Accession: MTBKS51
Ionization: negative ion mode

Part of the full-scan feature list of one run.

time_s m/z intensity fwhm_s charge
273 501.161 3.2e1 3 -
273 528.102 2.6e1 3 -
273 594.177 5.1e0 4 -
273 550.149 5.1e0 5 -
274 526.102 1.9e1 4 -
275 134.989 9.1e0 8 -
276 724.223 1.6e1 4 -
276 603.604 3.4e1 3 -
277 645.144 3.7e1 3 -
277 683.064 1.1e1 4 -
277 793.001 2.6e1 4 -
277 775.988 6.9e0 5 -
278 699.249 1.2e1 4 -
278 707.097 1.1e1 5 -
278 118.991 6.1e0 5 -
278 795.238 2.0e1 4 -
279 633.276 3.7e1 2 -
280 367.170 1.7e1 4 -
280 183.019 1.5e1 13 -
280 153.094 1.4e1 4 -
280 115.917 1.1e1 5 -
280 572.112 9.1e0 2 -
280 618.104 3.1e1 3 -
280 570.112 1.5e1 3 -
281 811.219 1.2e1 3 -
281 476.158 1.2e1 3 -
281 145.926 9.1e0 4 -
281 803.251 2.9e1 8 -
283 718.261 2.7e1 3 -
283 611.160 1.3e1 4 -
284 161.046 1.8e1 5 -
284 100.931 1.2e1 5 -
284 178.972 8.1e0 6 -
284 134.987 6.1e0 5 -
285 173.869 1.7e1 4 -
285 101.023 1.3e1 3 -
285 815.245 7.1e0 5 -
285 369.029 1.8e1 4 -
285 525.958 4.1e0 5 -
286 174.872 1.0e1 5 -
286 113.025 5.1e0 4 -
286 146.939 1.6e1 9 -
286 117.932 1.2e1 3 -
286 146.885 4.1e0 5 -
287 103.923 1.3e1 7 -
287 632.084 3.6e1 4 -
287 102.948 2.5e1 19 -
287 633.088 2.5e1 4 -
287 595.197 1.9e1 4 -
287 855.316 1.3e1 3 -
287 105.938 6.1e0 4 -
287 556.213 5.1e0 3 -
287 973.337 4.1e0 6 -
287 112.981 3.0e0 4 -
288 718.275 2.5e1 5 -
288 195.062 2.4e1 3 -
289 539.341 1.0e1 7 -
289 391.119 7.2e0 4 -
289 658.251 4.1e0 3 -
290 345.113 2.5e1 4 -
290 146.943 1.8e1 6 -
290 1377.302 7.1e0 4 -
291 967.302 6.1e0 5 -
291 492.104 1.7e1 9 -
291 1375.387 1.5e1 4 -
292 195.069 3.1e1 5 -
292 476.161 1.4e1 2 -
293 506.149 2.7e1 5 -
293 600.922 2.4e1 3 -
293 1128.073 2.8e1 4 -
294 437.986 3.2e1 5 -
294 832.997 3.1e1 4 -
294 1043.190 2.3e1 4 -
294 371.071 2.3e1 2 -
294 490.964 2.0e1 4 -
294 1480.124 5.1e0 3 -
294 238.052 3.3e1 4 -
294 848.999 3.1e1 4 -
294 115.919 2.7e1 17 -
294 479.997 2.3e1 5 -
294 1469.117 1.8e1 3 -
294 750.052 1.8e1 4 -
294 723.114 1.5e1 3 -
294 396.019 1.4e1 4 -
294 117.927 1.2e1 5 -
295 650.188 3.7e1 6 -
295 777.066 3.5e1 4 -
295 1042.165 3.1e1 3 -
295 342.118 3.1e1 4 -
295 807.027 2.1e1 4 -
295 394.004 1.9e1 5 -
295 152.045 1.8e1 3 -
295 135.013 1.4e1 3 -
295 1112.115 9.5e0 4 -
295 137.012 3.6e1 5 -
295 666.147 3.3e1 5 -
295 1355.290 1.7e1 4 -
296 351.020 3.5e1 5 -
296 749.066 3.4e1 5 -
296 699.120 2.4e1 5 -
296 834.016 1.7e1 3 -
296 823.302 1.6e1 3 -
296 831.033 1.6e1 3 -
296 481.998 2.6e1 6 -
296 153.054 1.9e1 4 -
296 796.043 1.0e1 3 -
297 351.158 2.5e1 4 -
297 766.032 2.4e1 9 -
297 379.032 2.0e1 5 -
298 831.998 2.0e1 6 -
298 785.982 2.7e1 6 1
299 231.935 3.3e1 5 -
299 1125.049 3.2e1 3 -
299 150.030 1.7e1 3 -
299 100.933 1.3e1 10 -
299 457.972 1.3e1 4 -
299 1077.121 5.6e0 4 -
299 341.094 2.4e1 3 -
299 121.031 1.3e1 5 -
300 716.039 3.5e1 2 -
300 349.002 2.4e1 5 -
300 748.055 2.3e1 3 -
300 769.028 2.0e1 4 -
300 699.108 1.6e1 3 -
300 687.086 8.1e0 3 -
300 823.283 1.0e1 3 -
300 103.919 6.1e0 7 -
300 618.036 6.1e0 4 -
301 504.158 9.1e0 3 -
301 776.056 8.1e0 9 -
301 750.044 6.6e0 4 -
301 730.236 1.1e1 5 -
301 232.942 1.0e1 5 -
302 329.115 1.2e1 3 -
302 162.988 7.7e0 4 -
302 178.841 6.1e0 4 -
302 495.129 5.1e0 4 -
302 114.933 9.1e0 3 -
302 817.997 7.1e0 4 -
303 505.127 1.8e1 4 -
304 753.218 1.7e1 3 -
304 146.939 1.5e1 5 -
304 217.865 6.1e0 2 -
304 701.089 1.8e1 4 -
305 102.950 2.8e1 6 -
305 492.091 1.0e1 7 -
305 134.988 8.3e0 5 -
305 913.320 6.1e0 4 -
305 620.125 3.0e0 3 -
306 207.034 1.3e1 3 -
306 162.976 8.1e0 5 -
306 793.283 6.1e0 5 -
307 610.107 2.8e1 2 -
307 415.191 2.4e1 5 -
307 795.269 9.1e0 4 -
308 367.174 2.3e1 3 -
308 611.124 1.9e1 4 -
308 146.936 1.3e1 4 -
308 599.156 8.3e0 3 -
308 439.003 7.1e0 7 -
309 627.144 9.1e0 3 -
309 101.939 5.2e0 3 -
309 617.058 5.1e0 4 -
309 709.110 8.1e0 5 -
309 724.216 7.1e0 4 -
309 493.096 6.1e0 8 -
311 134.991 1.2e1 5 -
311 235.098 3.3e1 4 -
311 371.111 1.3e1 2 -
312 434.049 1.4e1 4 -
312 609.203 3.0e0 4 -
312 533.150 2.9e1 3 -
312 632.063 1.4e1 4 -
312 178.973 8.1e0 4 -
312 918.306 3.0e0 4 -
313 353.108 2.5e1 4 -
313 206.973 1.1e1 5 -
313 162.887 6.1e0 4 -
313 427.106 2.7e1 3 -
313 823.306 1.1e1 7 -
313 585.216 9.1e0 5 -
313 732.061 8.6e0 4 -
313 753.218 6.1e0 5 -
314 103.919 1.2e1 3 -
314 112.987 5.1e0 6 -
314 117.930 1.8e1 17 -
315 577.141 2.0e1 5 -
315 381.959 1.8e1 3 -
315 918.306 3.0e0 4 -
315 577.154 2.0e1 5 -
315 218.874 9.3e0 2 -
316 753.253 1.1e1 7 -
317 763.292 1.6e1 6 -
317 789.228 3.4e1 6 -
317 533.020 3.3e1 2 -
317 515.007 2.4e1 4 -
317 152.893 8.4e0 4 -
318 789.214 3.0e1 7 -
318 118.994 1.1e1 3 -
318 115.003 6.1e0 4 -
319 760.241 1.0e1 5 -
319 178.974 5.1e0 4 -
319 145.932 1.1e1 5 -
320 589.065 7.1e0 4 -
320 118.925 8.1e0 3 -
321 439.164 2.9e1 3 -
321 102.950 2.4e1 8 -
321 558.214 1.6e1 5 -
321 100.933 1.5e1 6 -
322 759.258 2.5e1 7 -
322 468.031 2.3e1 4 -
322 100.929 1.2e1 3 -
322 875.246 1.0e1 4 -
322 751.300 7.1e0 4 -
322 183.020 1.4e1 7 -
322 923.298 1.0e1 4 -
323 795.306 1.2e1 5 -
323 757.237 2.8e1 4 -
324 162.982 1.3e1 9 -
324 125.872 4.1e0 4 -
324 179.106 2.8e1 5 -
324 480.077 1.3e1 3 -
324 173.869 1.1e1 5 -
324 145.929 9.9e0 4 -
325 737.105 3.3e1 6 -
325 179.110 2.7e1 4 -
325 115.919 1.9e1 19 -
325 277.068 1.1e1 4 -
325 577.151 1.0e1 3 -
325 190.929 6.2e0 3 -
325 984.427 5.1e0 5 -
326 137.011 3.7e1 7 -
326 469.201 1.7e1 5 -
326 599.093 1.2e1 4 -
326 118.994 9.9e0 3 -
326 735.093 8.1e0 3 -
326 613.150 2.6e1 4 -
327 693.098 3.1e1 4 -
327 695.087 1.4e1 4 -
327 716.014 1.0e1 3 -
327 114.938 9.1e0 4 -
327 223.059 3.0e1 7 -
327 734.081 1.4e1 5 -
327 492.115 1.0e1 5 -
328 389.174 1.2e1 3 -
328 100.933 9.5e0 5 -
328 823.284 7.1e0 3 -
328 902.238 4.1e0 5 -
329 681.363 2.0e1 3 -
329 162.983 1.1e1 5 -
330 102.946 2.4e1 5 -
330 115.921 2.4e1 13 -
330 133.013 1.1e1 5 -
330 519.327 6.1e0 5 -
331 621.335 8.1e0 4 -
332 102.950 2.3e1 5 -
332 187.099 1.1e1 3 -
334 352.853 8.1e0 2 -
334 757.230 2.9e1 9 -
334 114.933 1.0e1 3 -
334 159.896 6.1e0 6 -
335 451.072 1.1e1 5 -
335 161.901 4.1e0 5 -
336 174.873 1.3e1 7 -
336 492.104 1.2e1 4 -
336 593.182 9.9e0 3 -
336 118.991 8.1e0 3 -
336 101.940 7.7e0 2 -
336 841.322 6.1e0 4 -
337 780.342 6.3e0 5 -
337 114.938 5.1e0 3 -
337 122.899 4.1e0 4 -
338 117.928 1.4e1 8 -
338 100.930 1.3e1 7 -
338 427.106 1.1e1 3 -
338 555.098 7.1e0 2 -
338 102.947 2.4e1 12 -
338 172.868 7.1e0 5 -
338 429.169 5.1e0 5 -
339 677.128 2.6e1 3 -
339 164.895 6.1e0 5 -
339 486.085 2.3e1 7 -
340 187.859 7.1e0 3 -
340 799.213 5.1e0 5 -
340 118.935 6.6e0 5 -
340 531.265 4.1e0 6 -
341 763.222 4.1e0 6 -
341 103.920 1.5e1 12 -
341 134.989 1.0e1 6 -
341 335.794 4.4e0 4 -
342 102.950 3.0e1 11 -
342 178.976 7.8e0 2 -
342 162.891 4.1e0 5 -
342 104.926 4.1e0 4 -
343 601.267 3.6e1 5 -
343 775.308 2.5e1 5 -
343 510.093 1.6e1 3 -
343 544.193 1.5e1 4 -
343 146.937 1.2e1 6 -
343 555.115 8.1e0 7 -
343 125.874 7.1e0 5 -
344 708.085 8.1e0 6 -
344 114.932 6.1e0 6 -
344 329.120 5.1e0 6 -
344 647.277 2.0e1 3 -
344 162.984 1.4e1 7 -
344 368.106 1.2e1 3 -
344 179.107 1.1e1 4 -
345 509.125 1.1e1 2 -
345 786.047 4.1e0 5 -
346 146.940 1.8e1 9 -
346 807.303 3.3e1 6 -
346 462.091 1.6e1 3 -
346 523.339 1.1e1 6 -
346 791.991 8.1e0 3 -
347 732.104 1.1e1 4 -
347 145.927 8.1e0 8 -
347 728.075 5.1e0 5 -
348 757.238 8.1e0 4 -
349 713.194 4.1e0 6 -
349 125.878 8.1e0 4 -
349 577.302 5.1e0 4 -
350 100.932 1.7e1 5 -
350 554.099 1.5e1 7 -
350 180.906 4.1e0 4 -
351 117.930 1.2e1 4 -
351 145.932 1.2e1 4 -
352 571.077 9.1e0 3 -
352 133.011 7.1e0 3 -
353 524.065 1.3e1 4 -
353 174.882 1.2e1 4 -
353 745.261 1.0e1 5 -
353 127.873 9.1e0 4 -
353 123.900 5.1e0 6 -
353 172.863 4.1e0 4 -
354 677.137 2.2e1 6 -
354 117.926 1.6e1 3 -
354 713.231 4.1e0 5 -
354 218.870 9.1e0 4 -
354 179.104 9.1e0 3 -
355 102.948 2.2e1 8 -
355 101.937 7.1e0 8 -
356 145.925 8.0e0 4 -
356 521.331 3.5e1 8 -
357 432.124 1.0e1 11 -
357 162.984 1.2e1 6 -
357 633.258 1.2e1 3 -
358 103.919 1.0e1 6 -
358 592.179 2.6e1 3 -
358 100.936 1.2e1 6 -
359 115.921 3.2e1 20 -
359 617.985 1.3e1 4 -
359 571.039 3.6e1 5 -
359 152.895 2.8e1 7 -
359 572.049 2.3e1 5 -
359 626.995 2.2e1 4 -
360 226.877 3.1e1 6 -
360 643.006 2.6e1 5 -
360 1024.126 2.3e1 4 1
360 600.978 1.6e1 6 -
360 462.108 8.1e0 2 -
360 609.973 8.1e0 3 -
360 298.072 7.1e0 5 -
360 444.095 2.1e1 3 -
360 476.762 2.0e1 3 -
360 1020.170 1.2e1 4 -
360 117.928 1.2e1 5 -
360 559.066 1.1e1 3 -
360 1044.104 9.1e0 6 -
361 341.108 3.7e1 8 -
361 1010.132 3.6e1 6 -
361 580.027 2.0e1 3 -
361 560.069 1.9e1 5 -
361 533.038 1.2e1 5 -
361 223.061 1.1e1 7 -
361 625.012 2.2e1 3 -
362 487.122 3.5e1 6 -
362 449.062 2.4e1 9 -
362 1011.155 2.1e1 3 -
362 1484.280 1.2e1 2 -
362 519.083 1.1e1 5 -
363 179.886 1.6e1 4 -
363 562.078 1.1e1 6 -
363 450.072 8.1e0 4 -
363 521.339 2.3e1 8 -
364 496.095 3.7e1 8 -
365 592.170 3.4e1 2 -
365 341.099 2.1e1 4 -
365 134.981 7.1e0 3 -
366 134.901 7.1e0 7 -
367 429.179 2.6e1 3 -
367 225.114 3.0e1 5 -
367 125.871 1.1e1 4 -
368 103.921 1.7e1 7 -
368 146.940 1.5e1 18 -
368 100.929 1.3e1 5 -
368 572.092 7.1e0 4 -
368 621.337 4.1e0 3 -
369 150.912 6.1e0 6 -
370 789.260 2.6e1 6 -
